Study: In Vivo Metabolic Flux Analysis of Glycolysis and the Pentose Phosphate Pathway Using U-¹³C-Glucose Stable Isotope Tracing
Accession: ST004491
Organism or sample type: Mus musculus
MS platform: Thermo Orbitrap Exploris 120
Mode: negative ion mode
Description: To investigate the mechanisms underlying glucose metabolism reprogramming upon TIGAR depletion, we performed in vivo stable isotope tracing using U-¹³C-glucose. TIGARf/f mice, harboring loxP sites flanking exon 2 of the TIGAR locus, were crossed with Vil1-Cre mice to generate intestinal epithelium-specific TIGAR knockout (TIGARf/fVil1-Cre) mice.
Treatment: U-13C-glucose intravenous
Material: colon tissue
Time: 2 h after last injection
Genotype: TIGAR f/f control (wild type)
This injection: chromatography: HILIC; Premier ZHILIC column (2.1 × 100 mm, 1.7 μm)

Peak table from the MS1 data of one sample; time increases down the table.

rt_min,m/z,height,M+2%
6.47,199.8510,3.6e5,-
6.47,294.8311,5.3e5,-
6.48,96.9696,4.9e5,-
6.48,192.9114,4.8e5,-
6.49,134.8949,9.1e5,-
6.49,134.0472,5.3e5,-
6.49,166.9750,2.5e5,-
6.50,78.9590,2.1e6,-
6.50,325.5196,1.3e6,-
6.51,196.8949,1.9e6,-
6.51,652.0465,1.3e6,10
6.51,326.0214,2.4e5,-
6.52,201.0255,1.0e6,-
6.52,266.9004,7.8e5,8
6.52,498.9344,7.1e5,-
6.52,134.0472,5.3e5,-
6.52,178.8843,4.8e5,-
6.52,497.9368,4.4e5,-
6.52,269.9105,3.0e5,-
6.52,169.9851,2.8e5,-
6.52,197.8950,2.4e5,-
6.52,442.0171,2.2e6,9
6.52,166.9751,7.3e5,7
6.52,226.9419,4.5e5,-
6.52,156.9364,3.8e5,-
6.53,136.8921,2.8e5,-
6.55,112.0121,5.0e5,-
6.55,254.9816,2.5e5,-
6.57,112.0517,8.6e5,-
6.57,784.0033,2.4e5,-
6.57,689.0464,2.5e5,-
6.58,334.5274,3.7e5,-
6.58,696.0229,3.3e5,-
6.58,690.0445,2.9e5,-
6.58,785.0018,2.8e5,-
6.58,112.0121,1.5e6,-
6.58,1003.0992,2.7e5,-
6.58,679.0533,2.6e5,-
6.58,335.0245,2.5e5,-
6.59,362.9940,1.6e6,-
6.59,173.0091,1.0e6,-
6.59,668.5636,9.1e5,-
6.59,174.0125,2.6e5,-
6.59,649.1014,2.6e5,-
6.59,175.0179,2.3e5,-
6.59,193.0264,2.0e6,-
6.59,670.0640,1.2e6,16
6.59,671.0577,3.4e5,-
6.59,114.9493,2.4e5,-
6.60,334.0261,1.1e6,-
6.60,667.5640,7.4e5,-
6.60,113.0155,6.5e5,-
6.60,633.1270,4.6e5,14
6.60,85.0295,4.6e5,-
6.60,1002.5992,2.9e5,72
6.60,74.2296,2.7e5,-
6.60,272.0888,1.4e6,5
6.60,128.0353,7.3e5,-
6.60,129.0194,6.2e5,-
6.60,194.0298,5.9e5,-
6.60,115.0037,5.8e5,-
6.60,338.0487,5.2e5,8
6.60,306.5737,5.1e5,-
6.60,203.0866,4.7e5,-
6.60,175.0183,3.3e5,-
6.60,1004.1006,2.7e5,-
6.60,74.1187,2.6e5,-
6.60,306.0766,9.5e5,10
6.60,112.0517,9.4e5,-
6.60,361.9962,9.4e5,-
6.60,87.0087,7.9e5,-
6.60,711.0698,5.8e5,23
6.60,286.0504,5.2e5,-
6.60,203.0496,4.1e5,-
6.60,403.9861,4.1e5,-
6.60,302.0518,3.5e5,-
6.60,254.0783,2.5e5,-
6.61,112.0121,1.5e6,-
6.61,133.0143,1.2e6,-
6.61,89.0244,9.1e5,-
6.61,363.9916,4.1e5,-
6.61,88.0404,3.0e5,-
6.61,323.9753,2.4e5,-
6.61,168.9893,5.9e5,-
6.61,201.0710,2.7e5,-
6.62,585.0471,2.0e6,14
6.62,179.0561,3.8e5,-
6.62,582.0371,2.2e6,-
6.62,581.0337,1.8e6,-
6.62,583.0404,1.4e6,-
6.62,402.9949,1.2e6,7
6.62,584.0437,1.1e6,-
6.63,168.9893,5.5e5,-
6.64,168.9894,5.5e5,-
6.66,117.9287,9.2e5,-
6.66,176.8953,4.1e5,-
6.67,112.0517,7.7e5,-
6.69,118.9269,3.1e5,-
6.69,78.9590,2.5e5,-
6.69,112.0517,7.6e5,-
6.69,201.0255,9.6e5,-
6.70,191.9838,6.8e5,-
6.70,117.9287,1.1e6,-
6.71,191.0198,6.7e5,-
6.72,179.0561,3.3e5,-
6.72,176.8953,4.8e5,-
6.73,192.9114,5.7e5,-
6.73,195.9058,1.5e6,-
6.74,134.0472,3.6e5,-
6.75,112.0517,8.1e5,-
6.75,176.8953,4.6e5,-
6.76,117.9287,1.1e6,-
6.77,236.9713,1.8e6,-
6.77,195.9058,1.5e6,-
6.78,114.9341,5.5e5,-
6.78,99.9257,2.6e5,-
6.78,176.8953,4.6e5,-
6.78,191.9838,7.9e5,-
6.78,118.9269,2.7e5,-
6.80,168.9894,5.5e5,-
6.83,89.0244,7.9e5,-
6.83,112.0517,7.8e5,-
6.83,176.8953,4.7e5,-
6.83,179.0561,3.1e5,-
6.84,236.9768,4.8e5,-
6.84,136.8920,3.9e5,-
6.84,141.0169,6.2e5,-
6.86,112.9373,3.5e5,-
6.87,112.0517,8.2e5,-
6.87,89.0244,7.3e5,-
6.87,141.0169,6.4e5,-
6.88,191.9838,7.8e5,-
6.88,179.0561,2.8e5,-
6.88,117.9287,1.2e6,-
6.88,236.9528,3.2e5,-
6.88,173.1044,2.6e5,-
6.89,99.9257,2.7e5,-
6.89,176.8953,5.1e5,-
6.90,411.9355,2.8e5,-
6.90,114.9341,5.9e5,-
6.91,117.9287,1.2e6,-
6.91,112.0517,8.1e5,-
6.92,89.0244,7.1e5,-
6.92,191.9838,7.5e5,-
6.92,196.9027,2.6e5,-
6.92,141.0169,6.6e5,-
6.92,168.9893,5.5e5,-
6.93,112.0518,7.1e5,-
6.93,173.1044,3.7e5,-
6.94,195.9058,1.6e6,-
6.94,190.9860,3.3e5,-
6.94,238.9688,3.1e5,-
6.94,99.9257,2.6e5,-
6.94,134.0472,3.5e5,-
6.94,179.0561,2.9e5,-
6.95,173.1044,3.8e5,-
6.95,117.9287,1.3e6,-
6.95,89.0244,7.7e5,-
6.96,112.0517,8.5e5,-
6.96,191.9838,7.4e5,-
6.96,134.0472,3.5e5,-
6.97,99.9257,2.5e5,-
6.97,118.9269,3.4e5,-
6.98,168.9893,6.2e5,-
6.99,99.9257,2.4e5,-
7.00,112.0517,8.7e5,-
7.00,117.9287,1.3e6,-
7.00,201.0255,9.5e5,-
7.00,191.9838,7.7e5,-
7.01,168.9893,5.4e5,-
7.01,199.8510,3.7e5,-
7.01,78.9590,3.4e5,-
7.02,114.9341,5.7e5,-
7.02,99.9257,2.6e5,-
7.03,481.9772,3.2e5,-
7.03,538.8947,2.4e5,-
7.03,134.8949,1.3e6,-
7.03,214.8593,8.0e5,-
7.04,99.9257,2.6e5,-
7.04,89.0244,7.4e5,-
7.04,78.9590,2.9e5,-
7.05,114.9341,4.8e5,-
7.06,168.9893,6.3e5,-
7.06,199.8510,3.8e5,-
7.06,214.8593,8.0e5,-
7.06,117.9287,1.2e6,-
7.07,134.8947,1.3e6,-
7.07,141.0169,6.0e5,-
7.07,168.9894,5.8e5,-
7.07,191.9838,7.7e5,-
7.08,195.9058,1.3e6,-
7.08,99.9257,2.6e5,-
7.09,158.9391,9.5e5,-
7.09,190.9859,2.8e5,-
7.10,112.0517,8.1e5,-
7.11,199.8510,3.4e5,-
7.11,370.9227,4.3e5,-
7.11,117.9287,1.2e6,-
7.11,369.9249,3.9e5,-
7.12,240.8707,8.1e5,-
